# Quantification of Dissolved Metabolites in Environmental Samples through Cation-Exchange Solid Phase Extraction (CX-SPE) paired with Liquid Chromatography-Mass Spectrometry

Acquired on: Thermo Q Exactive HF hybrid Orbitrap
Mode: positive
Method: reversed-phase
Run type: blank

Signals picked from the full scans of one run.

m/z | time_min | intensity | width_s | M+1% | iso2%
206.118 | 5.80 | 1.7e5 | 3 | - | -
151.112 | 5.80 | 1.0e5 | 6 | - | -
213.112 | 5.81 | 8.4e4 | 3 | - | -
204.066 | 5.81 | 3.0e5 | 3 | - | -
260.128 | 5.81 | 9.4e4 | 4 | - | -
236.165 | 5.82 | 2.4e5 | 4 | - | -
310.014 | 5.82 | 2.3e5 | 3 | - | -
308.016 | 5.82 | 1.8e5 | 4 | - | -
214.144 | 5.82 | 1.3e5 | 4 | - | -
261.112 | 5.83 | 1.7e5 | 3 | - | -
188.563 | 5.84 | 3.6e5 | 3 | 14 | -
191.070 | 5.84 | 3.1e5 | 4 | 12 | -
356.186 | 5.84 | 9.8e4 | 12 | - | -
302.212 | 5.85 | 3.9e5 | 4 | 18 | -
255.065 | 5.85 | 8.0e4 | 3 | - | -
421.093 | 5.85 | 1.8e5 | 3 | - | -
203.107 | 5.86 | 1.3e5 | 3 | - | -
189.055 | 5.86 | 1.7e5 | 3 | - | -
338.142 | 5.86 | 1.1e5 | 3 | - | -
169.032 | 5.87 | 1.1e5 | 7 | - | -
175.075 | 5.87 | 2.1e5 | 4 | - | -
197.063 | 5.87 | 9.3e4 | 4 | - | -
176.107 | 5.88 | 2.0e5 | 4 | - | -
185.027 | 5.88 | 8.6e4 | 3 | - | -
188.563 | 5.89 | 3.9e5 | 4 | - | -
205.122 | 5.89 | 2.1e5 | 3 | - | -
356.132 | 5.89 | 2.3e5 | 3 | 25 | -
154.123 | 5.90 | 4.3e5 | 6 | - | -
282.170 | 5.90 | 2.6e5 | 3 | 19 | -
223.133 | 5.90 | 1.7e5 | 4 | - | -
335.149 | 5.90 | 9.6e4 | 3 | - | -
288.217 | 5.90 | 1.2e5 | 3 | - | -
228.196 | 5.91 | 3.0e5 | 35 | - | -
183.989 | 5.91 | 8.0e4 | 7 | - | -
190.123 | 5.92 | 4.6e5 | 4 | 12 | -
195.084 | 5.92 | 3.9e5 | 4 | 12 | -
164.107 | 5.92 | 2.4e5 | 4 | - | -
264.196 | 5.92 | 2.0e5 | 5 | - | -
294.149 | 5.92 | 7.9e4 | 4 | - | -
195.138 | 5.93 | 9.9e4 | 14 | - | -
178.123 | 5.94 | 4.6e5 | 11 | 13 | -
262.180 | 5.94 | 1.5e5 | 6 | - | -
221.081 | 5.95 | 2.6e5 | 4 | 13 | -
179.016 | 5.96 | 9.7e4 | 3 | - | -
162.091 | 5.96 | 2.9e5 | 10 | - | -
155.053 | 5.96 | 2.2e5 | 4 | - | -
226.144 | 5.96 | 1.5e5 | 3 | - | -
370.147 | 5.96 | 1.5e5 | 4 | 22 | -
258.243 | 5.96 | 1.1e5 | 4 | - | -
188.563 | 5.97 | 3.9e5 | 3 | - | -
177.091 | 5.97 | 2.9e5 | 6 | 13 | -
318.207 | 5.97 | 1.5e5 | 4 | - | -
234.149 | 5.97 | 1.4e5 | 5 | - | -
167.107 | 5.97 | 4.8e5 | 7 | 11 | -
248.165 | 5.97 | 1.3e5 | 8 | - | -
211.133 | 5.97 | 9.4e4 | 10 | - | -
212.165 | 5.98 | 2.1e5 | 9 | - | -
286.165 | 5.98 | 9.8e4 | 3 | - | -
244.227 | 5.99 | 1.2e5 | 4 | - | -
179.070 | 6.00 | 4.0e5 | 4 | - | -
244.133 | 6.00 | 2.7e5 | 3 | 14 | -
356.132 | 6.00 | 1.1e5 | 3 | - | -
284.128 | 6.00 | 9.2e4 | 40 | - | -
189.091 | 6.00 | 1.8e5 | 6 | - | -
208.133 | 6.00 | 1.7e5 | 6 | - | -
331.100 | 6.00 | 1.1e5 | 2 | - | -
133.065 | 6.00 | 8.0e4 | 3 | - | -
164.107 | 6.01 | 3.8e5 | 3 | 11 | -
207.102 | 6.01 | 1.5e5 | 6 | - | -
294.116 | 6.01 | 8.0e4 | 3 | - | -
141.029 | 6.01 | 1.5e5 | 3 | - | -
283.165 | 6.02 | 3.4e5 | 3 | 21 | -
305.147 | 6.02 | 1.8e5 | 3 | - | -
229.126 | 6.02 | 1.1e5 | 4 | - | -
276.196 | 6.02 | 1.5e5 | 4 | - | -
274.144 | 6.02 | 9.2e4 | 6 | - | -
195.084 | 6.04 | 4.9e5 | 5 | 12 | -
384.296 | 6.05 | 1.5e5 | 5 | - | -
193.086 | 6.05 | 1.2e5 | 6 | - | -
179.107 | 6.05 | 9.9e4 | 5 | - | -
389.251 | 6.05 | 9.8e4 | 6 | - | -
398.106 | 6.05 | 9.4e4 | 2 | - | -
203.070 | 6.05 | 8.9e4 | 7 | - | -
187.075 | 6.05 | 7.7e4 | 4 | - | -
239.074 | 6.06 | 1.1e5 | 4 | - | -
256.100 | 6.06 | 8.8e4 | 3 | - | -
316.100 | 6.08 | 3.7e5 | 2 | 20 | -
184.003 | 6.08 | 1.4e5 | 263 | - | -
162.091 | 6.08 | 1.3e5 | 4 | - | -
280.133 | 6.08 | 7.8e4 | 3 | - | -
269.157 | 6.08 | 8.5e4 | 7 | - | -
208.170 | 6.09 | 1.9e5 | 5 | - | -
216.138 | 6.10 | 2.5e5 | 4 | 18 | -
220.097 | 6.10 | 1.7e5 | 4 | - | -
286.180 | 6.11 | 1.6e5 | 3 | - | -
197.100 | 6.11 | 1.2e5 | 4 | - | -
320.186 | 6.11 | 1.1e5 | 5 | - | -
188.563 | 6.12 | 4.0e5 | 8 | 12 | -
316.227 | 6.12 | 3.1e5 | 3 | 19 | -
161.096 | 6.12 | 9.3e4 | 5 | - | -
149.060 | 6.13 | 4.2e5 | 3 | - | -
174.091 | 6.13 | 3.4e5 | 5 | 11 | -
287.070 | 6.13 | 2.5e5 | 3 | - | -
164.552 | 6.13 | 1.5e5 | 3 | - | -
263.164 | 6.13 | 1.3e5 | 4 | - | -
333.076 | 6.13 | 1.2e5 | 3 | - | -
121.029 | 6.13 | 1.2e5 | 4 | - | -
279.159 | 6.13 | 7.8e4 | 8 | - | -
292.049 | 6.13 | 7.7e4 | 3 | - | -
308.222 | 6.14 | 2.6e5 | 5 | 19 | -
218.157 | 6.14 | 1.3e5 | 77 | - | -
249.112 | 6.14 | 1.1e5 | 4 | - | -
209.060 | 6.14 | 8.1e4 | 3 | - | -
331.100 | 6.15 | 8.9e4 | 3 | - | -
217.086 | 6.15 | 7.9e4 | 5 | - | -
213.037 | 6.16 | 3.9e5 | 3 | 11 | -
187.075 | 6.16 | 1.2e5 | 4 | - | -
191.070 | 6.16 | 1.2e5 | 6 | - | -
261.149 | 6.19 | 2.4e5 | 4 | 18 | -
124.041 | 6.19 | 1.2e5 | 42 | - | -
236.165 | 6.19 | 5.3e5 | 4 | 14 | -
163.039 | 6.19 | 1.3e5 | 4 | - | -
123.081 | 6.20 | 9.7e4 | 9 | - | -
306.206 | 6.20 | 8.9e4 | 4 | - | -
184.043 | 6.21 | 2.3e5 | 5 | - | -
398.275 | 6.21 | 1.3e5 | 7 | - | -
233.129 | 6.21 | 1.2e5 | 3 | - | -
326.175 | 6.21 | 1.0e5 | 5 | - | -
258.149 | 6.22 | 2.7e5 | 3 | 18 | -
254.212 | 6.22 | 8.7e4 | 6 | - | -
173.096 | 6.22 | 1.1e5 | 4 | - | -
286.144 | 6.22 | 1.1e5 | 4 | - | -
230.118 | 6.22 | 1.0e5 | 4 | - | -
421.093 | 6.23 | 4.9e5 | 3 | 25 | 11
221.081 | 6.23 | 2.0e5 | 4 | - | -
158.154 | 6.23 | 1.9e5 | 4 | - | -
204.138 | 6.25 | 4.1e5 | 4 | - | -
193.122 | 6.25 | 1.1e5 | 5 | - | -
169.068 | 6.26 | 2.5e5 | 5 | - | -
166.086 | 6.26 | 1.7e5 | 6 | - | -
256.100 | 6.26 | 1.1e5 | 4 | - | -
239.074 | 6.26 | 9.9e4 | 4 | - | -
177.091 | 6.26 | 2.6e5 | 4 | - | -
300.217 | 6.26 | 1.3e5 | 3 | - | -
284.132 | 6.26 | 9.1e4 | 3 | - | -
202.123 | 6.27 | 5.1e5 | 4 | - | -
250.086 | 6.27 | 8.2e4 | 3 | - | -
291.123 | 6.28 | 9.3e4 | 4 | - | -
162.068 | 6.29 | 2.3e5 | 3 | 16 | -
187.075 | 6.29 | 2.2e5 | 3 | - | -
356.132 | 6.29 | 2.1e5 | 3 | - | -
261.112 | 6.29 | 1.6e5 | 4 | - | -
139.112 | 6.29 | 1.3e5 | 3 | - | -
182.581 | 6.29 | 1.6e5 | 3 | - | -
282.102 | 6.29 | 1.1e5 | 3 | - | -
235.075 | 6.29 | 1.0e5 | 2 | - | -
203.128 | 6.30 | 2.0e5 | 3 | - | -
219.102 | 6.30 | 1.9e5 | 7 | - | -
227.104 | 6.30 | 1.5e5 | 3 | - | -
323.128 | 6.30 | 1.4e5 | 3 | - | -
185.117 | 6.30 | 1.3e5 | 3 | - | -
302.175 | 6.30 | 8.7e4 | 5 | - | -
318.207 | 6.31 | 9.8e4 | 3 | - | -
278.121 | 6.31 | 8.9e4 | 3 | - | -
259.097 | 6.31 | 1.8e5 | 7 | - | -
266.081 | 6.31 | 1.4e5 | 3 | - | -
233.201 | 6.32 | 1.4e5 | 27 | - | -
260.165 | 6.32 | 1.2e5 | 4 | - | -
219.571 | 6.32 | 1.1e5 | 3 | - | -
238.180 | 6.32 | 8.5e4 | 6 | - | -
272.128 | 6.32 | 8.3e4 | 7 | - | -
235.133 | 6.33 | 1.8e5 | 6 | - | -
151.112 | 6.34 | 5.0e5 | 4 | 11 | -
421.093 | 6.34 | 4.6e5 | 5 | 25 | 10
189.091 | 6.34 | 4.1e5 | 5 | 12 | -
189.055 | 6.34 | 2.2e5 | 3 | - | -
147.044 | 6.34 | 2.0e5 | 4 | - | -
237.094 | 6.34 | 7.7e4 | 4 | - | -
281.157 | 6.34 | 7.6e4 | 6 | - | -
243.065 | 6.35 | 4.7e5 | 3 | 14 | -
225.055 | 6.35 | 4.7e5 | 3 | 15 | -
177.560 | 6.35 | 1.5e5 | 3 | - | -
198.149 | 6.36 | 3.7e5 | 3 | - | -
193.086 | 6.36 | 2.8e5 | 4 | - | -
202.550 | 6.36 | 8.5e4 | 3 | - | -
211.079 | 6.36 | 3.3e5 | 3 | 10 | -
216.159 | 6.36 | 2.1e5 | 3 | - | -
207.102 | 6.36 | 1.3e5 | 5 | - | -
302.139 | 6.36 | 9.1e4 | 4 | - | -
221.081 | 6.37 | 1.5e5 | 5 | - | -
223.133 | 6.37 | 1.4e5 | 6 | - | -
181.054 | 6.37 | 1.3e5 | 4 | - | -
195.042 | 6.37 | 1.1e5 | 3 | - | -
188.563 | 6.38 | 4.4e5 | 10 | - | -
161.096 | 6.38 | 2.3e5 | 4 | 18 | -
200.074 | 6.38 | 1.5e5 | 4 | - | -
147.080 | 6.39 | 1.1e5 | 6 | - | -
265.126 | 6.39 | 8.2e4 | 3 | - | -
204.138 | 6.40 | 3.2e5 | 4 | - | -
208.596 | 6.40 | 2.3e5 | 3 | - | -
237.149 | 6.40 | 1.1e5 | 4 | - | -
369.152 | 6.40 | 1.1e5 | 3 | - | -
201.091 | 6.41 | 1.1e5 | 5 | - | -
254.211 | 6.41 | 1.0e5 | 9 | - | -
201.131 | 6.41 | 2.3e5 | 10 | - | -
145.065 | 6.41 | 1.4e5 | 4 | - | -
356.132 | 6.42 | 1.0e5 | 3 | - | -
215.070 | 6.42 | 8.2e4 | 24 | - | -
417.156 | 6.42 | 1.0e5 | 2 | - | -
205.086 | 6.43 | 3.4e5 | 4 | 14 | -
233.132 | 6.43 | 2.3e5 | 3 | - | -
193.068 | 6.43 | 1.7e5 | 3 | - | -
244.154 | 6.43 | 1.5e5 | 5 | - | -
169.562 | 6.43 | 8.5e4 | 3 | - | -
110.522 | 6.44 | 4.7e5 | 227 | - | -
217.089 | 6.44 | 1.6e5 | 63 | - | -
179.107 | 6.44 | 1.5e5 | 13 | - | -
190.979 | 6.44 | 3.1e5 | 458 | - | -
206.152 | 6.44 | 2.6e5 | 3 | - | -
111.541 | 6.44 | 2.6e5 | 93 | - | -
156.991 | 6.44 | 1.7e5 | 674 | - | -
95.044 | 6.44 | 1.4e5 | 86 | - | -
142.034 | 6.44 | 1.4e5 | 53 | - | -
183.521 | 6.44 | 8.5e4 | 3 | - | -
184.821 | 6.44 | 8.1e4 | 3 | - | -
188.563 | 6.45 | 4.6e5 | 7 | - | -
185.167 | 6.45 | 3.6e5 | 3 | 15 | -
247.178 | 6.45 | 1.4e5 | 3 | - | -
222.484 | 6.45 | 1.3e5 | 5 | - | -
193.615 | 6.45 | 1.2e5 | 3 | - | -
173.102 | 6.46 | 3.0e5 | 3 | - | -
231.102 | 6.46 | 2.5e5 | 3 | 21 | -
309.149 | 6.46 | 9.3e4 | 3 | - | -
171.035 | 6.46 | 3.5e5 | 311 | - | -
302.139 | 6.47 | 1.8e5 | 3 | - | -
276.160 | 6.47 | 1.2e5 | 4 | - | -
109.522 | 6.47 | 1.2e5 | 106 | - | -
254.175 | 6.48 | 1.8e5 | 4 | - | -
198.113 | 6.48 | 1.2e5 | 3 | - | -
347.197 | 6.48 | 8.8e4 | 3 | - | -
169.068 | 6.48 | 3.1e5 | 4 | 14 | -
226.086 | 6.48 | 2.6e5 | 3 | 16 | -
260.128 | 6.48 | 1.4e5 | 4 | - | -
206.154 | 6.48 | 9.9e4 | 6 | - | -
153.127 | 6.49 | 1.0e5 | 3 | - | -
183.084 | 6.49 | 1.4e5 | 3 | - | -
124.041 | 6.49 | 1.3e5 | 38 | - | -
302.212 | 6.50 | 8.9e4 | 5 | - | -
251.070 | 6.50 | 1.8e5 | 3 | - | -
263.128 | 6.50 | 1.3e5 | 4 | - | -
254.081 | 6.51 | 5.1e5 | 3 | 17 | -
261.149 | 6.51 | 1.2e5 | 3 | - | -
199.029 | 6.51 | 4.4e5 | 331 | - | -
356.186 | 6.51 | 2.0e5 | 11 | - | -
340.212 | 6.51 | 9.7e4 | 3 | - | -
188.563 | 6.52 | 4.4e5 | 6 | - | -
271.097 | 6.52 | 5.0e5 | 3 | 19 | -
189.091 | 6.52 | 4.8e5 | 3 | 12 | -
158.154 | 6.52 | 3.2e5 | 4 | - | -
216.565 | 6.52 | 1.3e5 | 2 | - | -
238.144 | 6.52 | 8.4e4 | 4 | - | -
253.086 | 6.53 | 4.2e5 | 3 | 17 | -
163.562 | 6.53 | 2.7e5 | 3 | - | -
161.096 | 6.53 | 1.2e5 | 8 | - | -
162.555 | 6.53 | 1.2e5 | 4 | - | -
145.065 | 6.54 | 1.7e5 | 4 | - | -
184.076 | 6.54 | 1.3e5 | 3 | - | -
175.075 | 6.55 | 5.2e5 | 4 | 12 | -
191.070 | 6.55 | 1.9e5 | 4 | - | -
177.560 | 6.55 | 8.3e4 | 4 | - | -
254.118 | 6.56 | 9.3e4 | 3 | - | -
199.115 | 6.56 | 1.7e5 | 6 | - | -
216.138 | 6.57 | 2.6e5 | 4 | - | -
438.083 | 6.57 | 1.2e5 | 14 | 32 | -
387.053 | 6.58 | 1.2e5 | 2 | - | -
281.121 | 6.58 | 1.0e5 | 3 | - | -
231.065 | 6.58 | 7.7e4 | 3 | - | -
216.066 | 6.58 | 9.2e4 | 3 | - | -
204.102 | 6.59 | 9.5e4 | 4 | - | -
272.165 | 6.60 | 4.7e5 | 3 | 20 | -
176.107 | 6.60 | 4.1e5 | 3 | 11 | -
244.133 | 6.60 | 1.9e5 | 4 | - | -
233.081 | 6.60 | 8.5e4 | 12 | - | -
188.563 | 6.61 | 3.6e5 | 2 | - | -
213.131 | 6.61 | 2.0e5 | 4 | - | -
249.089 | 6.61 | 9.6e4 | 3 | - | -
221.081 | 6.62 | 9.1e4 | 4 | - | -
230.085 | 6.63 | 1.2e5 | 4 | - | -
183.989 | 6.63 | 8.1e4 | 12 | - | -
285.112 | 6.63 | 1.2e5 | 3 | - | -
225.094 | 6.64 | 1.9e5 | 4 | - | -
245.081 | 6.64 | 1.9e5 | 3 | - | -
247.133 | 6.65 | 1.9e5 | 4 | - | -
193.086 | 6.65 | 4.8e5 | 4 | 10 | -
130.159 | 6.65 | 8.9e4 | 6 | - | -
230.154 | 6.66 | 8.6e4 | 5 | - | -
322.111 | 6.66 | 8.0e4 | 3 | - | -
245.117 | 6.67 | 1.4e5 | 5 | - | -
211.079 | 6.67 | 8.0e4 | 4 | - | -
253.050 | 6.67 | 2.3e5 | 3 | - | -
216.547 | 6.67 | 1.8e5 | 3 | - | -
241.086 | 6.67 | 1.3e5 | 3 | - | -
188.563 | 6.68 | 4.0e5 | 2 | - | -
176.107 | 6.68 | 3.7e5 | 5 | 11 | -
271.060 | 6.68 | 1.9e5 | 3 | - | -
200.165 | 6.68 | 1.2e5 | 10 | - | -
188.563 | 6.70 | 3.6e5 | 3 | - | -
242.212 | 6.70 | 1.5e5 | 29 | - | -
254.081 | 6.70 | 1.2e5 | 2 | - | -
257.117 | 6.70 | 1.2e5 | 3 | - | -
203.070 | 6.71 | 1.7e5 | 3 | - | -
274.090 | 6.71 | 1.3e5 | 4 | - | -
267.141 | 6.71 | 1.2e5 | 4 | - | -
253.086 | 6.71 | 1.1e5 | 4 | - | -
158.154 | 6.71 | 2.7e5 | 6 | - | -
195.533 | 6.71 | 2.6e5 | 3 | 21 | -
234.113 | 6.71 | 2.4e5 | 3 | 16 | -
360.181 | 6.71 | 1.4e5 | 3 | - | -
196.052 | 6.71 | 8.7e4 | 3 | - | -
225.091 | 6.72 | 3.8e5 | 3 | 15 | -
280.097 | 6.72 | 2.1e5 | 3 | 20 | -
271.097 | 6.72 | 1.2e5 | 3 | - | -
177.127 | 6.72 | 8.2e4 | 4 | - | -
246.113 | 6.73 | 8.8e4 | 7 | - | -
271.075 | 6.73 | 2.6e5 | 5 | - | -
222.149 | 6.73 | 1.1e5 | 6 | - | -
225.148 | 6.73 | 9.3e4 | 5 | - | -
244.154 | 6.74 | 2.3e5 | 4 | 17 | 31
176.054 | 6.74 | 1.1e5 | 3 | - | -
103.038 | 6.74 | 9.9e4 | 105 | - | -
213.091 | 6.74 | 4.1e5 | 3 | - | -
276.160 | 6.74 | 2.3e5 | 3 | - | -
248.128 | 6.74 | 1.7e5 | 3 | - | -
312.102 | 6.74 | 9.1e4 | 5 | - | -
273.089 | 6.75 | 1.8e5 | 3 | - | -
240.142 | 6.75 | 1.8e5 | 3 | - | -
152.995 | 6.75 | 2.2e5 | 557 | - | -
222.091 | 6.75 | 1.2e5 | 3 | - | -
305.207 | 6.75 | 1.1e5 | 38 | - | -
162.555 | 6.75 | 9.0e4 | 3 | - | -
278.212 | 6.75 | 8.8e4 | 7 | - | -
153.127 | 6.75 | 7.8e4 | 4 | - | -
217.086 | 6.76 | 2.4e5 | 3 | 18 | -
250.144 | 6.77 | 1.1e5 | 7 | - | -
219.138 | 6.78 | 3.9e5 | 4 | 16 | -
188.563 | 6.78 | 3.8e5 | 2 | - | -
188.071 | 6.78 | 3.1e5 | 3 | - | -
207.138 | 6.78 | 1.4e5 | 5 | - | -
216.159 | 6.78 | 8.1e4 | 3 | - | -
209.063 | 6.79 | 2.6e5 | 3 | - | -
276.102 | 6.79 | 1.6e5 | 3 | - | -
248.165 | 6.80 | 1.5e5 | 5 | - | -
198.565 | 6.80 | 9.0e4 | 4 | - | -
192.138 | 6.80 | 2.4e5 | 4 | 14 | -
221.081 | 6.80 | 1.4e5 | 4 | - | -
259.079 | 6.80 | 1.3e5 | 3 | - | -
282.131 | 6.80 | 9.6e4 | 43 | - | -
279.142 | 6.80 | 8.8e4 | 3 | - | -
237.149 | 6.81 | 1.3e5 | 4 | - | -
235.181 | 6.81 | 1.3e5 | 3 | - | -
175.112 | 6.81 | 1.2e5 | 3 | - | -
288.123 | 6.81 | 9.6e4 | 3 | - | -
253.089 | 6.81 | 2.6e5 | 3 | - | -
254.175 | 6.82 | 4.3e5 | 3 | 14 | -
299.233 | 6.82 | 3.1e5 | 3 | 18 | -
270.116 | 6.82 | 3.0e5 | 3 | 17 | -
298.147 | 6.82 | 2.6e5 | 3 | 19 | -
271.202 | 6.82 | 2.2e5 | 3 | 16 | -
259.133 | 6.82 | 2.0e5 | 4 | - | -
190.123 | 6.82 | 1.6e5 | 8 | - | -
275.071 | 6.82 | 9.4e4 | 3 | - | -
243.102 | 6.82 | 1.2e5 | 8 | - | -
260.128 | 6.82 | 1.0e5 | 5 | - | -
205.122 | 6.83 | 2.3e5 | 4 | - | -
213.091 | 6.84 | 2.6e5 | 3 | - | -
211.115 | 6.84 | 2.0e5 | 5 | - | -
231.102 | 6.85 | 4.8e5 | 3 | 16 | -
109.023 | 6.85 | 3.1e5 | 203 | - | -
196.568 | 6.85 | 8.1e4 | 2 | - | -
193.086 | 6.86 | 2.7e5 | 3 | - | -
284.222 | 6.86 | 9.6e4 | 9 | - | -
188.563 | 6.86 | 4.0e5 | 6 | - | -
312.196 | 6.86 | 8.8e4 | 16 | - | -
253.144 | 6.87 | 1.2e5 | 4 | - | -
235.039 | 6.87 | 8.4e4 | 3 | - | -
225.196 | 6.87 | 4.9e5 | 8 | 15 | -
244.155 | 6.87 | 1.7e5 | 3 | - | -
281.157 | 6.87 | 1.0e5 | 6 | - | -
246.185 | 6.87 | 8.4e4 | 4 | - | -
195.118 | 6.87 | 8.1e4 | 3 | - | -
273.089 | 6.88 | 1.5e5 | 3 | - | -
135.096 | 6.88 | 1.3e5 | 2 | - | -
394.202 | 6.88 | 8.3e4 | 9 | - | -
263.110 | 6.88 | 8.2e4 | 3 | - | -
191.107 | 6.89 | 3.2e5 | 5 | - | -
134.090 | 6.89 | 2.3e5 | 3 | - | -
301.179 | 6.89 | 1.2e5 | 3 | - | -
299.128 | 6.89 | 8.3e4 | 5 | - | -
133.084 | 6.89 | 1.3e5 | 3 | - | -
230.085 | 6.89 | 8.3e4 | 4 | - | -
